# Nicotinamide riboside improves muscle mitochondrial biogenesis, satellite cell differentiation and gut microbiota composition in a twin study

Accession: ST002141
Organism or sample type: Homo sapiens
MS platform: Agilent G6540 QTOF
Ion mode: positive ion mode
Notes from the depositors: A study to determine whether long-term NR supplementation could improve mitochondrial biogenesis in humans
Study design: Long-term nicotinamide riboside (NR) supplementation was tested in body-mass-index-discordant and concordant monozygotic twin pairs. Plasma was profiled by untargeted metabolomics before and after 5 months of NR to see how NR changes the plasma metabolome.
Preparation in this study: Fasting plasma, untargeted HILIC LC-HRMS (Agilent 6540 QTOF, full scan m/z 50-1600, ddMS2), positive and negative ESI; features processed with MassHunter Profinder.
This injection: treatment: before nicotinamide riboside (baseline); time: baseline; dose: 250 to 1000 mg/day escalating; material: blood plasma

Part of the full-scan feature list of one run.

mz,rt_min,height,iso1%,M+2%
183.114,0.62,5.0e2,-,-
1000.502,0.62,4.2e2,-,-
200.164,0.63,2.1e3,-,-
139.122,0.63,1.9e3,-,-
647.234,0.63,1.5e3,41,-
699.407,0.63,1.2e3,-,-
923.014,0.63,1.2e3,-,-
282.280,0.63,1.0e3,-,-
324.135,0.63,1.0e3,-,-
565.567,0.63,8.3e2,-,-
454.374,0.63,5.4e2,-,-
194.118,0.64,1.5e3,-,-
154.086,0.64,1.3e3,-,-
112.075,0.64,1.2e3,-,-
126.091,0.64,9.8e2,-,-
672.525,0.64,8.2e2,-,-
391.342,0.64,7.6e2,-,-
649.249,0.64,6.6e2,-,-
369.347,0.64,6.6e2,-,-
410.343,0.64,5.1e2,-,-
746.560,0.64,5.0e2,-,-
226.216,0.65,1.5e3,-,-
898.666,0.65,1.4e3,-,-
129.102,0.65,9.3e2,-,-
347.314,0.65,5.5e2,-,-
886.628,0.66,1.7e3,-,-
178.158,0.66,9.9e2,-,-
776.554,0.67,1.7e3,-,-
454.387,0.68,2.2e3,-,-
829.614,0.69,1.5e3,-,-
425.348,0.70,2.1e3,-,-
166.063,0.70,1.3e3,-,-
690.545,0.70,1.2e3,-,-
422.327,0.71,2.3e3,-,-
123.055,0.71,2.2e3,-,-
388.255,0.71,2.2e3,-,-
1486.102,0.71,2.1e3,76,-
692.553,0.71,1.8e3,-,-
496.341,0.71,8.6e2,-,-
89.060,0.71,6.8e2,-,-
126.091,0.72,2.3e3,-,-
1561.141,0.72,1.2e3,-,-
825.568,0.72,7.8e2,-,-
739.547,0.72,5.5e2,-,-
1367.838,0.73,2.0e3,-,-
1482.093,0.73,1.9e3,67,94
826.599,0.73,1.8e3,68,-
1369.850,0.73,1.7e3,-,-
842.633,0.73,6.8e2,-,-
852.610,0.73,5.3e2,-,-
844.641,0.73,4.8e2,-,-
172.133,0.74,2.0e3,-,-
820.523,0.74,1.4e3,-,-
1523.104,0.74,1.3e3,-,-
300.201,0.74,1.1e3,-,-
823.633,0.74,9.9e2,-,-
846.634,0.74,5.8e2,-,-
829.551,0.74,5.3e2,-,-
599.391,0.75,1.9e3,-,-
1525.111,0.75,1.4e3,-,-
702.538,0.75,1.2e3,-,-
170.153,0.75,8.1e2,-,-
316.322,0.75,6.3e2,-,-
825.642,0.75,5.9e2,-,-
700.527,0.76,2.1e3,72,-
824.559,0.76,1.3e3,-,-
1498.087,0.76,8.6e2,94,-
840.630,0.76,7.9e2,-,-
846.538,0.76,6.9e2,-,-
243.135,0.76,6.7e2,-,-
738.508,0.77,1.4e3,-,-
133.084,0.77,5.9e2,-,-
199.132,0.77,5.1e2,-,-
430.331,0.78,1.7e3,-,-
164.075,0.78,1.1e3,-,-
150.127,0.78,9.5e2,-,-
203.064,0.78,8.4e2,-,-
817.615,0.78,6.4e2,-,-
139.050,0.79,2.3e3,-,-
336.320,0.79,1.2e3,-,-
378.327,0.79,6.7e2,-,-
533.443,0.79,6.5e2,-,-
364.248,0.79,6.4e2,-,-
272.258,0.79,6.2e2,-,-
214.180,0.79,5.0e2,-,-
122.055,0.79,4.5e2,-,-
748.536,0.80,2.3e3,62,-
416.352,0.80,2.0e3,-,-
332.261,0.80,1.1e3,-,-
710.209,0.80,5.0e2,-,-
836.545,0.80,4.7e2,-,-
723.516,0.80,4.6e2,-,-
288.290,0.81,2.3e3,-,-
244.192,0.81,1.8e3,-,-
515.413,0.81,1.5e3,45,-
336.323,0.81,1.4e3,-,-
148.112,0.81,8.1e2,-,-
319.284,0.81,5.4e2,-,-
354.336,0.81,5.0e2,-,-
532.439,0.82,1.8e3,-,-
